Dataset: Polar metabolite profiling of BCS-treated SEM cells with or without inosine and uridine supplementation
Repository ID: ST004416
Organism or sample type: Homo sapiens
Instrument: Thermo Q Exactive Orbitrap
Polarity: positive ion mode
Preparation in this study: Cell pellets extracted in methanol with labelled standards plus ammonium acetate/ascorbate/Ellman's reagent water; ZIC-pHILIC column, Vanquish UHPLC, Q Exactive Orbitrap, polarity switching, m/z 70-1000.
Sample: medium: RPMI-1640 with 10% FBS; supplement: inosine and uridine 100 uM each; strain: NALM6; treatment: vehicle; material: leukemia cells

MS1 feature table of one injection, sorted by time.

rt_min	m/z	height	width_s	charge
13.73	349.039	1.9e5	20	-
13.73	712.077	9.5e4	20	-
13.73	281.029	6.1e4	29	-
13.73	331.029	5.0e4	16	-
13.75	659.978	5.8e4	11	-
13.75	580.955	4.7e4	17	-
13.75	621.943	4.7e4	18	-
13.77	175.109	2.5e5	17	-
13.77	70.065	1.7e5	6	-
13.77	518.257	7.8e4	238	-
13.77	401.032	6.3e4	23	-
13.79	185.118	8.9e4	7	-
13.81	118.091	6.2e4	26	-
13.83	560.109	7.9e4	17	-
13.83	752.512	5.1e4	72	-
13.85	70.065	2.8e5	5	-
13.85	712.219	9.9e4	23	-
13.85	714.474	6.9e4	24	-
13.85	428.036	6.6e4	15	-
13.87	614.482	5.7e4	37	-
13.89	617.948	2.0e5	5	-
13.89	353.324	5.0e4	25	-
13.91	270.148	2.2e5	85	-
13.91	75.075	1.5e5	8	-
13.91	710.649	8.7e4	29	-
13.91	712.362	5.4e4	13	-
13.93	70.065	3.5e5	6	-
13.93	175.055	1.9e5	8	-
13.93	993.505	1.3e5	17	-
13.93	175.131	9.6e4	29	-
13.93	712.149	8.4e4	18	-
13.93	238.115	6.4e4	17	-
13.93	87.079	5.6e4	24	-
13.93	280.100	5.1e4	8	-
13.93	219.109	4.8e4	15	-
13.95	219.083	1.6e5	23	-
13.95	187.131	1.4e5	23	-
13.95	185.059	1.1e5	26	-
13.95	706.081	1.0e5	8	-
13.95	367.093	7.9e4	145	-
13.95	168.065	4.9e4	6	-
13.97	158.092	7.1e5	29	-
13.97	130.097	5.2e5	29	-
13.97	185.118	2.6e5	15	-
13.97	185.194	1.3e5	15	-
13.97	827.754	8.5e4	14	-
13.97	120.102	7.7e4	237	-
13.97	74.023	6.7e4	29	-
13.97	386.206	5.9e4	19	-
13.97	96.044	5.3e4	51	-
13.97	167.117	5.0e4	20	-
13.97	539.993	4.8e4	13	-
13.97	227.128	4.8e4	23	-
13.97	331.001	4.6e4	35	-
13.99	157.170	1.6e5	157	-
13.99	621.067	1.5e5	18	-
13.99	157.108	1.2e5	27	-
13.99	680.478	5.7e4	33	-
13.99	192.138	5.0e4	12	-
13.99	99.055	4.6e4	33	-
14.01	197.101	4.1e5	24	-
14.01	355.154	2.7e5	103	-
14.01	175.129	2.3e5	26	-
14.01	185.136	2.1e5	30	-
14.01	119.085	1.7e5	11	-
14.01	185.138	9.7e4	26	-
14.01	73.063	7.0e4	32	-
14.01	130.123	4.6e4	29	-
14.03	184.130	4.3e5	29	-
14.03	207.109	1.8e5	21	-
14.03	229.091	7.2e4	20	-
14.03	122.084	6.8e4	26	-
14.03	161.165	5.0e4	55	-
14.05	175.111	5.3e5	21	-
14.05	70.065	3.5e5	10	-
14.05	138.105	2.2e5	30	-
14.05	253.096	1.0e5	26	-
14.05	618.323	9.0e4	12	-
14.05	159.096	7.6e4	25	-
14.05	705.937	7.0e4	7	-
14.05	295.068	6.0e4	20	-
14.05	435.219	5.9e4	77	-
14.05	167.034	4.5e4	51	-
14.07	175.125	3.8e5	25	-
14.07	167.104	2.2e5	30	-
14.07	75.075	1.7e5	19	-
14.07	712.362	7.6e4	11	-
14.07	177.119	6.7e4	31	-
14.07	317.049	5.6e4	24	-
14.07	461.206	4.9e4	31	-
14.09	185.119	2.2e5	26	-
14.09	712.006	9.7e4	11	-
14.09	706.510	4.7e4	18	-
14.11	993.904	7.6e4	29	-
14.11	322.295	5.2e4	221	-
14.11	153.066	4.9e4	53	-
14.13	252.163	8.1e4	25	-
14.15	175.180	2.1e5	12	-
14.15	993.304	6.3e4	28	-
14.17	432.280	4.9e4	81	-
14.17	577.413	4.7e4	60	-
14.21	175.113	3.0e5	10	-
14.21	142.050	4.6e4	15	-
14.23	185.061	7.2e4	16	-
14.25	175.058	1.6e5	14	-
14.25	714.642	6.7e4	19	-
14.31	119.085	1.8e5	8	-
14.31	175.182	1.3e5	18	-
14.31	185.196	6.1e4	10	-
14.33	712.362	5.1e4	5	-
14.35	526.104	7.1e4	42	-
14.35	305.268	4.8e4	151	-
14.37	189.135	2.1e5	26	-
14.39	663.452	5.0e4	47	-
14.45	617.821	7.3e4	32	-
14.55	706.081	4.5e4	6	-
14.57	827.754	6.0e4	33	-
14.57	391.960	4.9e4	171	-
14.61	617.696	6.2e4	10	-
14.63	119.086	1.9e5	53	-
14.69	712.219	5.6e4	7	-
14.77	714.809	5.8e4	23	-
14.81	371.017	5.3e4	14	-
14.83	712.076	6.2e4	42	-
14.87	230.027	5.1e4	160	-
14.95	993.505	5.5e4	35	-
14.99	160.076	1.1e5	93	-
15.01	294.115	4.7e4	176	-
15.01	256.227	4.7e4	186	-
15.05	554.905	7.8e4	22	-
15.07	430.000	6.9e5	20	1
15.09	434.956	3.8e5	19	1
15.09	456.938	2.0e5	20	1
15.11	450.930	2.9e5	22	1
15.11	646.044	5.7e4	12	-
15.11	705.937	5.4e4	19	-
15.11	258.110	5.3e4	157	-
15.11	239.128	4.5e4	11	-
15.13	714.558	5.5e4	12	-
15.13	714.642	5.1e4	26	-
15.15	706.080	5.0e4	5	-
15.19	118.090	7.0e4	38	-
15.29	118.090	4.7e4	110	-
15.37	109.101	4.6e4	151	-
15.39	119.085	1.7e5	13	-
15.41	714.642	5.2e4	13	-
15.43	134.056	2.5e5	47	-
15.43	710.506	1.4e5	5	-
15.43	166.071	6.4e4	152	-
15.43	256.263	4.9e4	156	-
15.45	222.149	4.8e4	181	-
15.45	219.057	4.8e4	134	-
15.45	227.128	4.7e4	127	-
15.51	116.045	2.4e5	48	-
15.53	993.706	5.3e4	70	-
15.57	803.952	4.9e4	34	-
15.59	158.081	5.5e4	272	-
15.59	310.310	4.8e4	146	-
15.59	251.046	4.6e4	88	-
15.61	800.000	7.2e4	28	1
15.61	238.089	4.5e4	147	-
15.63	993.505	6.1e4	34	-
15.65	234.061	4.9e4	70	-
15.67	798.997	2.0e5	28	-
15.69	621.818	5.0e4	23	-
15.69	304.899	4.7e4	178	-
15.69	340.348	4.5e4	29	-
15.75	202.997	4.9e4	175	-
15.79	119.085	1.9e5	23	-
15.79	244.023	5.5e4	178	-
15.79	152.057	5.3e4	171	-
15.79	993.706	4.8e4	8	-
15.79	101.060	4.5e4	89	-
15.85	712.076	5.2e4	6	-
15.93	322.910	5.3e4	199	-
15.97	400.887	5.3e4	201	-
15.99	119.082	6.1e4	69	-
16.01	705.938	5.6e4	45	-
16.01	706.368	4.8e4	13	-
16.03	170.081	4.5e4	171	-
16.05	396.915	5.6e4	179	-
16.05	214.099	5.4e4	141	-
16.07	138.076	6.8e4	132	-
16.09	234.149	4.8e4	193	-
16.09	552.101	4.5e4	11	-
16.11	133.097	4.5e4	183	-
16.15	256.983	5.0e4	152	-
16.19	176.103	3.6e5	42	-
16.19	232.093	9.5e4	138	-
16.19	712.076	5.6e4	23	-
16.19	827.754	5.5e4	29	-
16.23	993.506	5.1e4	39	-
16.25	993.706	5.0e4	42	-
16.33	119.086	1.9e5	41	-
16.33	712.362	5.5e4	11	-
16.35	714.642	5.1e4	18	-
16.37	618.323	4.9e4	10	-
16.37	311.944	4.5e4	100	-
16.44	112.050	4.5e4	151	-
16.46	118.091	4.7e4	87	-
16.46	421.000	4.6e4	19	-
16.50	180.894	6.8e4	224	-
16.54	375.937	7.5e4	128	-
16.56	705.938	5.6e4	34	-
16.56	706.225	5.0e4	25	-
16.60	119.085	1.8e5	18	-
16.60	261.121	7.7e4	142	-
16.62	164.103	2.8e5	53	-
16.70	224.979	7.3e4	146	-
16.76	145.061	5.5e4	62	-
16.76	378.900	4.5e4	125	-
16.78	163.071	7.6e5	29	-
16.98	351.937	9.7e4	127	-
17.08	827.754	5.2e4	19	-
17.45	119.086	2.0e5	11	-
